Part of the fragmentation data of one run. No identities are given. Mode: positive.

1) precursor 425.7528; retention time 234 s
mass | 89.0596 | 90.0639 | 133.0846 | 177.1104 | 233.0685 | 246.8848 | 249.1131 | 262.1272 | 277.0954 | 347.1707
Intensity | 82 | 42 | 99 | 100 | 46 | 34 | 33 | 33 | 46 | 31

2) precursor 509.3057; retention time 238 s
mass | 87.0426 | 89.0591 | 99.0448 | 101.0611 | 133.0853 | 145.0869 | 177.1126 | 189.1130 | 444.1986 | 472.2584 | 472.7580 | 473.2565 | 473.7612 | 483.2387
Intensity | 4 | 32 | 4 | 6 | 45 | 5 | 11 | 3 | 5 | 100 | 71 | 16 | 12 | 4

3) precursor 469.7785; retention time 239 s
mass | 89.0589 | 133.0851 | 144.0766 | 166.0892 | 174.0714 | 177.1095 | 178.1154 | 189.0468 | 196.0843 | 218.0994 | 221.1388 | 233.0685 | 240.1136 | 277.0930 | 365.1480 | 419.2358 | 447.2355 | 447.7355
Intensity | 91 | 100 | 46 | 10 | 10 | 38 | 13 | 9 | 9 | 21 | 22 | 12 | 8 | 13 | 9 | 10 | 16 | 15

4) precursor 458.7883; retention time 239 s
mass | 80.0535 | 87.0459 | 89.0600 | 102.0669 | 124.0809 | 131.0693 | 133.0852 | 144.0772 | 177.1106 | 178.1148 | 221.1359 | 331.1713 | 359.7364 | 375.2021
Intensity | 8 | 8 | 78 | 12 | 10 | 7 | 100 | 13 | 35 | 6 | 11 | 6 | 9 | 8

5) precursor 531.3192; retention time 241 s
mass | 89.0605 | 90.0621 | 99.0444 | 101.0620 | 124.0852 | 133.0860 | 134.0897 | 177.1099 | 494.2693 | 494.7722 | 495.2769 | 495.7825 | 510.2401
Intensity | 23 | 7 | 4 | 4 | 5 | 28 | 7 | 6 | 100 | 69 | 24 | 8 | 5

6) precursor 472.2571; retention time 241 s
mass | 73.0288 | 74.0329 | 80.0548 | 87.0447 | 89.0604 | 90.0619 | 102.0676 | 124.0807 | 131.0715 | 133.0853 | 134.0882 | 142.0910 | 146.0936 | 155.0986 | 159.1010 | 177.1125 | 221.1402 | 472.2542
Intensity | 18 | 4 | 25 | 13 | 94 | 4 | 29 | 34 | 8 | 100 | 14 | 5 | 8 | 6 | 4 | 26 | 4 | 17

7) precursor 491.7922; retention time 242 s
mass | 89.0602 | 133.0858 | 144.0748 | 166.0901 | 175.0974 | 177.1141 | 193.0515 | 199.0931 | 221.1402 | 233.0694 | 277.0958 | 303.1118 | 349.1832 | 437.2334 | 469.7520 | 481.2544
Intensity | 100 | 88 | 35 | 37 | 12 | 43 | 18 | 21 | 15 | 12 | 20 | 14 | 20 | 18 | 18 | 12

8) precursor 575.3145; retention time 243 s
mass | 89.0600 | 133.0851 | 177.1120 | 349.1828 | 393.2108 | 437.2380 | 449.2338 | 481.2606 | 493.2677 | 525.2854 | 537.2883 | 550.2938 | 569.3138 | 570.3199 | 572.3044 | 572.8074 | 573.3048 | 575.3145
Intensity | 2 | 2 | 1 | 1 | 1 | 2 | 1 | 2 | 1 | 2 | 2 | 1 | 1 | 1 | 7 | 5 | 1 | 100

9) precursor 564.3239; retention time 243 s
mass | 87.0452 | 89.0606 | 133.0859 | 177.1129 | 221.1387 | 261.1285 | 305.1602 | 349.1830 | 393.2099 | 394.2125 | 405.2079 | 437.2357 | 449.2362 | 481.2632 | 482.2713 | 525.2888 | 537.2833
Intensity | 22 | 62 | 100 | 33 | 15 | 13 | 21 | 23 | 42 | 12 | 15 | 48 | 43 | 46 | 13 | 51 | 22

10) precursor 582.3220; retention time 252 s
mass | 89.0595 | 133.0865 | 144.0765 | 177.1131 | 188.0999 | 193.0479 | 558.0150 | 579.3127 | 579.8160 | 582.3221
Intensity | 3 | 2 | 3 | 2 | 1 | 2 | 2 | 2 | 1 | 100

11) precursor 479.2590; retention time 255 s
mass | 89.0592 | 133.0864 | 144.0754 | 177.1124 | 189.0428 | 207.0579 | 233.0673 | 277.0952 | 303.1138 | 317.1588 | 361.1856 | 393.2088 | 405.2076 | 437.2340 | 449.2357 | 463.2491 | 477.2512 | 479.2583
Intensity | 14 | 11 | 4 | 8 | 6 | 4 | 8 | 8 | 4 | 4 | 6 | 5 | 5 | 5 | 6 | 4 | 23 | 100

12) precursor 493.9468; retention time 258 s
mass | 73.0298 | 80.0545 | 89.0598 | 101.0588 | 133.0849 | 134.0895 | 145.0850 | 177.1124 | 305.1537 | 349.1829 | 393.2104 | 405.2076 | 437.2373 | 449.2359 | 463.2440 | 481.2615 | 491.2816 | 491.9349
Intensity | 10 | 14 | 100 | 11 | 92 | 13 | 28 | 58 | 17 | 18 | 15 | 19 | 22 | 18 | 11 | 49 | 11 | 17

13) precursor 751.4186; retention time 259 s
mass | 89.0594 | 129.0527 | 133.0853 | 166.0889 | 177.1113 | 210.1159 | 305.1552 | 437.2363 | 569.3148 | 570.3192 | 613.3462 | 657.3563 | 701.3823 | 745.4286 | 748.4119 | 748.9113 | 749.4064 | 751.4197
Intensity | 3 | 1 | 6 | 1 | 4 | 1 | 1 | 1 | 1 | 1 | 2 | 1 | 1 | 1 | 3 | 2 | 1 | 100

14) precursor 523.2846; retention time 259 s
mass | 89.0591 | 133.0853 | 144.0759 | 177.1115 | 233.0682 | 251.0796 | 277.0917 | 405.2101 | 437.2389 | 449.2365 | 481.2589 | 493.2598 | 521.2785 | 521.6151 | 523.2839
Intensity | 7 | 7 | 4 | 4 | 2 | 2 | 2 | 2 | 4 | 3 | 3 | 6 | 26 | 19 | 100

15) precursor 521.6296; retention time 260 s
mass | 89.0601 | 133.0849 | 144.0770 | 177.1110 | 233.0704 | 251.0790 | 277.0904 | 305.1564 | 321.1282 | 349.1857 | 393.2092 | 405.2061 | 437.2354 | 449.2335 | 481.2622 | 493.2650
Intensity | 73 | 100 | 43 | 61 | 34 | 22 | 30 | 29 | 21 | 22 | 26 | 20 | 46 | 29 | 64 | 21

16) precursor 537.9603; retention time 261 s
mass | 89.0601 | 133.0851 | 144.0771 | 177.1098 | 233.0685 | 277.0988 | 393.2090 | 437.2324 | 449.2327 | 481.2662 | 482.2621 | 493.2634 | 525.2875 | 526.2880 | 535.3094 | 535.9534 | 536.2878 | 537.9597
Intensity | 6 | 7 | 2 | 3 | 2 | 2 | 2 | 4 | 2 | 4 | 2 | 3 | 4 | 2 | 5 | 21 | 17 | 100

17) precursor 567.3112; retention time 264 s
mass | 89.0606 | 133.0858 | 166.0867 | 177.1114 | 209.1659 | 221.1399 | 233.0668 | 437.2427 | 481.2561 | 493.2627 | 525.2856 | 537.2880 | 565.3046 | 565.6402 | 567.3089
Intensity | 9 | 9 | 3 | 5 | 2 | 2 | 3 | 3 | 4 | 4 | 4 | 2 | 25 | 19 | 100

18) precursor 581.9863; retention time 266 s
mass | 89.0603 | 133.0864 | 134.0864 | 144.0763 | 146.0938 | 177.1123 | 221.1362 | 251.0783 | 277.0935 | 393.2057 | 481.2609 | 525.2888 | 537.2939 | 558.0267 | 569.3174 | 579.9840 | 580.3108 | 581.9870
Intensity | 16 | 22 | 3 | 3 | 2 | 3 | 3 | 3 | 3 | 3 | 6 | 4 | 4 | 4 | 11 | 14 | 13 | 100

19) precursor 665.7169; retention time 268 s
mass | 89.0610 | 133.0849 | 409.1952 | 425.1620 | 426.1625 | 431.1791 | 432.1808 | 433.1836 | 622.0279 | 663.3661
Intensity | 3 | 2 | 2 | 8 | 3 | 100 | 16 | 6 | 2 | 2

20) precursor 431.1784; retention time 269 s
mass | 124.9372 | 185.1145 | 186.1169 | 287.0630 | 288.0662 | 431.1782
Intensity | 14 | 5 | 1 | 12 | 1 | 100

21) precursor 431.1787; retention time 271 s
mass | 111.0820 | 124.9370 | 142.9486 | 185.1145 | 245.1379 | 287.0633 | 288.0605 | 354.1879 | 415.2315 | 431.1777
Intensity | 1 | 15 | 1 | 5 | 1 | 8 | 1 | 1 | 1 | 100

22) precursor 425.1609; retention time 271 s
mass | 171.0992 | 281.0513 | 299.0539 | 307.0630 | 325.0712 | 343.0821 | 423.1825 | 425.1632
Intensity | 5 | 30 | 23 | 7 | 7 | 7 | 5 | 100

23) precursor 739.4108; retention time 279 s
mass | 739.4089
Intensity | 100

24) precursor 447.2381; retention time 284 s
mass | 125.0958 | 197.1183 | 215.1260 | 339.1915 | 361.2046 | 383.2202 | 447.2380
Intensity | 10 | 9 | 23 | 6 | 7 | 8 | 100

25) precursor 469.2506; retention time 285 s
mass | 125.0966 | 199.1303 | 215.1269 | 216.1333 | 405.2308 | 469.2510
Intensity | 4 | 4 | 22 | 7 | 5 | 100

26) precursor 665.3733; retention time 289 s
mass | 288.9688 | 622.0313 | 662.3628 | 663.3501 | 665.3723
Intensity | 5 | 28 | 6 | 7 | 100

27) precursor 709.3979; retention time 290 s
mass | 545.1560 | 707.3774 | 709.3989
Intensity | 2 | 3 | 100

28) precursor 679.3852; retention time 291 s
mass | 121.0765 | 133.0905 | 177.1138 | 199.1328 | 215.1290 | 266.1610 | 525.2866 | 533.1681 | 545.1650 | 676.3760 | 679.3870
Intensity | 2 | 2 | 2 | 5 | 13 | 2 | 2 | 2 | 2 | 4 | 100

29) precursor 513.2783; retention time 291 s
mass | 87.0443 | 144.0790 | 149.0243 | 215.1281 | 376.0303 | 423.2064 | 467.1906 | 511.1814 | 513.2724
Intensity | 5 | 5 | 6 | 12 | 5 | 5 | 7 | 100 | 7

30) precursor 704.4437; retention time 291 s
mass | 215.1293 | 229.1425 | 489.1997 | 527.1437 | 533.1650 | 537.2936 | 541.1852 | 545.1642 | 591.1257 | 603.1170 | 622.0187 | 644.0035
Intensity | 44 | 32 | 23 | 19 | 100 | 17 | 33 | 21 | 17 | 16 | 16 | 78

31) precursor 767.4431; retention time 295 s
mass | 199.1328 | 215.1287 | 767.4379
Intensity | 10 | 8 | 100

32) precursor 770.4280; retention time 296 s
mass | 109.1019 | 133.0851 | 199.1335 | 215.1274 | 226.9521 | 259.1502 | 767.4392 | 768.4486 | 770.4247
Intensity | 5 | 3 | 24 | 9 | 3 | 5 | 100 | 47 | 23

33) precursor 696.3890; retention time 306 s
mass | 80.9455 | 199.1330 | 213.1454 | 693.4020 | 694.4020 | 696.3959
Intensity | 5 | 13 | 14 | 100 | 37 | 20

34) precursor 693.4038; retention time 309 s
mass | 213.1471 | 288.9200 | 691.3958 | 693.4019
Intensity | 15 | 6 | 5 | 100

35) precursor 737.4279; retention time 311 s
mass | 133.0850 | 177.1124 | 196.8725 | 213.1481 | 413.1783 | 431.1863 | 737.4295
Intensity | 6 | 6 | 6 | 23 | 6 | 8 | 100

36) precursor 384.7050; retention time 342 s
mass | 80.9493 | 81.0688 | 95.0851 | 137.1311 | 148.0399 | 149.0224 | 150.0278 | 166.0528 | 284.1664 | 285.1659 | 314.0701
Intensity | 4 | 5 | 9 | 31 | 16 | 100 | 16 | 13 | 10 | 5 | 4

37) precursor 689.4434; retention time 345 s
mass | 226.9528 | 323.2576 | 687.4118 | 689.4440
Intensity | 4 | 7 | 9 | 100

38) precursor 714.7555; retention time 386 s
mass | 89.0609 | 307.2669 | 308.2648 | 437.2375 | 569.3240 | 670.7318 | 712.7446 | 714.7494
Intensity | 8 | 20 | 7 | 10 | 10 | 11 | 7 | 100

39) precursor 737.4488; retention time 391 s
mass | 89.0594 | 133.0849 | 171.0998 | 177.1114 | 262.9233 | 307.2632 | 308.2660 | 427.2044 | 525.2910 | 625.3378 | 672.4051 | 690.4077 | 734.0987 | 734.4359 | 734.7754 | 734.9393 | 735.1046 | 737.4468
Intensity | 2 | 4 | 1 | 3 | 1 | 9 | 2 | 1 | 2 | 2 | 2 | 2 | 3 | 5 | 3 | 2 | 1 | 100

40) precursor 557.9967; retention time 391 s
mass | 89.0596 | 90.9765 | 95.0840 | 133.0886 | 177.1096 | 216.9217 | 307.2591 | 481.2697 | 525.2882 | 556.3290 | 557.9957
Intensity | 6 | 6 | 7 | 8 | 6 | 6 | 15 | 8 | 12 | 9 | 100

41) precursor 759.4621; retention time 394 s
mass | 89.0607 | 95.0849 | 133.0869 | 175.0936 | 177.1098 | 307.2639 | 308.2658 | 309.2741 | 318.2451 | 693.4291 | 693.9231 | 734.4289 | 735.0959 | 756.4509 | 756.9557 | 757.4502 | 757.9458 | 759.4608
Intensity | 2 | 1 | 4 | 1 | 2 | 17 | 4 | 1 | 1 | 2 | 1 | 2 | 1 | 3 | 2 | 1 | 1 | 100

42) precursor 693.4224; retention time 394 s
mass | 89.0595 | 95.0839 | 133.0845 | 177.1111 | 307.2631 | 308.2681 | 318.2411 | 646.0583 | 646.3875 | 646.7132 | 675.4033 | 675.7370 | 690.0728 | 690.4091 | 690.7441 | 691.0799 | 691.4175 | 693.4210
Intensity | 4 | 2 | 6 | 3 | 13 | 3 | 2 | 2 | 3 | 2 | 3 | 3 | 19 | 29 | 21 | 12 | 3 | 100

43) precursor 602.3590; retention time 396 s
mass | 90.9763 | 109.1033 | 133.0849 | 171.1138 | 177.1110 | 216.9197 | 307.2665 | 308.2656 | 318.2391 | 558.3278 | 558.9979 | 569.3121 | 600.3499 | 602.3577
Intensity | 4 | 6 | 8 | 4 | 6 | 4 | 10 | 4 | 11 | 4 | 9 | 8 | 7 | 100

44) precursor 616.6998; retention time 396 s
mass | 289.9391 | 290.9326 | 307.2627 | 318.2440 | 329.9553 | 331.9579 | 351.9602 | 393.9707 | 413.9779 | 415.9743 | 455.9867 | 457.9861 | 475.9908 | 477.9899 | 540.0045 | 558.0176 | 572.6696 | 616.6974
Intensity | 7 | 6 | 14 | 14 | 6 | 11 | 9 | 22 | 20 | 10 | 22 | 8 | 25 | 34 | 100 | 22 | 8 | 93

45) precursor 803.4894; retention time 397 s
mass | 89.0595 | 128.9551 | 133.0866 | 177.1109 | 181.0805 | 200.9551 | 213.1866 | 226.9508 | 307.2643 | 587.6758 | 737.4553 | 800.4960 | 803.4877
Intensity | 3 | 3 | 8 | 5 | 4 | 3 | 4 | 4 | 9 | 3 | 6 | 3 | 100

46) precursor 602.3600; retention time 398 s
mass | 89.0588 | 158.9620 | 200.9537 | 213.1845 | 227.1991 | 262.9220 | 371.1689 | 599.3475 | 600.3525 | 602.3669
Intensity | 17 | 19 | 37 | 100 | 18 | 23 | 35 | 27 | 20 | 35

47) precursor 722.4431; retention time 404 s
mass | 89.0588 | 133.0874 | 166.0907 | 177.1148 | 307.2595 | 308.2668 | 343.2267 | 656.4033 | 656.9029 | 657.4013 | 686.4021 | 720.4523 | 722.4418
Intensity | 2 | 2 | 2 | 4 | 5 | 4 | 3 | 17 | 10 | 3 | 2 | 2 | 100

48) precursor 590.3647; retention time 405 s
mass | 89.0594 | 133.0873 | 177.1117 | 245.2249 | 307.2628 | 308.2654 | 533.3116 | 587.8556 | 588.3509 | 590.3637
Intensity | 1 | 1 | 1 | 1 | 7 | 2 | 1 | 1 | 1 | 100

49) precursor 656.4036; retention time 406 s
mass | 89.0591 | 133.0865 | 177.1125 | 306.2120 | 307.2628 | 308.2698 | 371.1649 | 524.3210 | 568.3531 | 569.3084 | 590.3610 | 590.8690 | 591.3599 | 656.4019
Intensity | 2 | 2 | 1 | 1 | 9 | 2 | 1 | 1 | 2 | 1 | 5 | 4 | 1 | 100

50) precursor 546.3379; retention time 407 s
mass | 89.0602 | 109.0995 | 133.0842 | 307.2637 | 308.2655 | 354.0800 | 480.2978 | 543.3221 | 544.3229 | 546.3367
Intensity | 4 | 1 | 3 | 8 | 2 | 1 | 1 | 1 | 2 | 100

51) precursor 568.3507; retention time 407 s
mass | 89.0590 | 133.0853 | 158.9637 | 195.1209 | 226.9513 | 307.2629 | 308.2668 | 463.2471 | 565.3450 | 566.3332 | 568.3511
Intensity | 3 | 2 | 1 | 1 | 1 | 8 | 2 | 1 | 1 | 1 | 100

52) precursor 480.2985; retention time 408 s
mass | 109.1019 | 121.0987 | 140.0690 | 307.2633 | 480.2964
Intensity | 12 | 13 | 15 | 25 | 100

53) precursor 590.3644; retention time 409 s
mass | 95.0837 | 133.0866 | 140.0670 | 307.2623 | 308.2682 | 524.3179 | 533.1263 | 569.3127 | 573.3594 | 586.4095 | 587.4035 | 588.4069 | 590.3632
Intensity | 1 | 1 | 1 | 7 | 2 | 1 | 2 | 1 | 1 | 2 | 20 | 5 | 100

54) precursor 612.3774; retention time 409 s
mass | 133.0880 | 200.9513 | 307.2665 | 308.2652 | 546.3307 | 546.8388 | 609.3367 | 610.3353 | 612.3761
Intensity | 2 | 3 | 5 | 3 | 2 | 5 | 9 | 4 | 100

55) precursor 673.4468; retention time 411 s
mass | 158.9646 | 200.9511 | 227.1982 | 228.2001 | 262.9243 | 607.8737 | 673.4470
Intensity | 1 | 2 | 7 | 2 | 1 | 1 | 100

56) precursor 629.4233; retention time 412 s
mass | 90.9803 | 133.0809 | 227.2005 | 228.2040 | 626.3972 | 629.4209
Intensity | 1 | 1 | 12 | 3 | 1 | 100

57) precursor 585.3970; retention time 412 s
mass | 89.0604 | 133.0861 | 166.0904 | 177.1125 | 227.1998 | 228.2046 | 229.2108 | 558.0061 | 585.3903
Intensity | 2 | 2 | 2 | 2 | 37 | 7 | 1 | 4 | 100

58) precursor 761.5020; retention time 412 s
mass | 140.0670 | 216.9195 | 218.9184 | 226.9501 | 758.4756 | 761.5018
Intensity | 6 | 2 | 2 | 3 | 3 | 100

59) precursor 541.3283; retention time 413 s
mass | 89.0596 | 133.0862 | 227.2001 | 228.2025 | 541.3271
Intensity | 1 | 1 | 14 | 2 | 100

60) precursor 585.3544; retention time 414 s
mass | 133.0858 | 227.2004 | 228.2019 | 277.0976 | 475.2894 | 497.7980 | 519.3148 | 519.8163 | 520.3189 | 527.2936 | 582.3433 | 583.3340 | 585.3532
Intensity | 1 | 12 | 2 | 1 | 1 | 1 | 10 | 5 | 1 | 1 | 1 | 1 | 100

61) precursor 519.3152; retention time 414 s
mass | 133.0856 | 227.2005 | 228.2036 | 519.3141
Intensity | 1 | 15 | 3 | 100

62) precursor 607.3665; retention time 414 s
mass | 200.9507 | 227.2013 | 475.2819 | 475.7911 | 497.3004 | 497.8041 | 519.3080 | 527.2969 | 541.3267 | 541.8309 | 542.3304 | 605.4171 | 607.3650
Intensity | 8 | 8 | 6 | 3 | 9 | 4 | 3 | 3 | 32 | 30 | 6 | 3 | 100

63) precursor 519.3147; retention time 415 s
mass | 89.0618 | 227.2002 | 228.2021 | 233.0694 | 377.2152 | 409.2495 | 431.2716 | 453.2750 | 453.7802 | 454.2755 | 461.2579 | 516.3090 | 517.3586 | 519.3141
Intensity | 1 | 15 | 1 | 1 | 1 | 1 | 1 | 5 | 3 | 1 | 1 | 1 | 1 | 100

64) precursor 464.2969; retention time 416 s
mass | 89.0591 | 95.0846 | 133.0865 | 227.2002 | 228.2042 | 233.0696 | 333.1886 | 377.2142 | 431.2603 | 431.7628
Intensity | 3 | 3 | 3 | 100 | 19 | 2 | 5 | 4 | 5 | 2

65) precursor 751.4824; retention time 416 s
mass | 751.4827 | 751.8499 | 751.9443
Intensity | 100 | 1 | 1

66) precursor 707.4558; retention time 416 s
mass | 707.4566 | 707.8123 | 707.9040
Intensity | 100 | 1 | 1

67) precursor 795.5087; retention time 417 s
mass | 227.2009 | 795.5088
Intensity | 1 | 100

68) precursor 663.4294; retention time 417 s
mass | 663.4305 | 663.7743 | 663.8644
Intensity | 100 | 1 | 1

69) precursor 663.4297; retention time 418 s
mass | 663.4305 | 663.7749 | 663.8645
Intensity | 100 | 1 | 1

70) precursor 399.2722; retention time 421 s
mass | 309.2780 | 399.2727
Intensity | 11 | 100

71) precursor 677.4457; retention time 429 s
mass | 158.9642 | 200.9514 | 216.9250 | 226.9504 | 677.4435
Intensity | 2 | 7 | 3 | 3 | 100

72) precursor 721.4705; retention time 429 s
mass | 128.9540 | 174.9534 | 200.9513 | 226.9503 | 718.1002 | 718.4128 | 721.4693
Intensity | 5 | 4 | 8 | 4 | 4 | 4 | 100

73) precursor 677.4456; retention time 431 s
mass | 128.9557 | 200.9520 | 675.0587 | 675.4107 | 677.4459
Intensity | 5 | 18 | 5 | 7 | 100

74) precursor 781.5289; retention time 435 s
mass | 128.9524 | 133.0847 | 158.9640 | 226.9539 | 276.2290 | 303.2348 | 372.9006 | 738.0992 | 781.5283
Intensity | 1 | 1 | 1 | 1 | 7 | 2 | 2 | 1 | 100

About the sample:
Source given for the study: Marine Sediment
Acquired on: impact
Sample: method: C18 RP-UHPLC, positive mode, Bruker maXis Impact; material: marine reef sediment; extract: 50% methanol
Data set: SEED Sediment Samples Dec 2018
Accession: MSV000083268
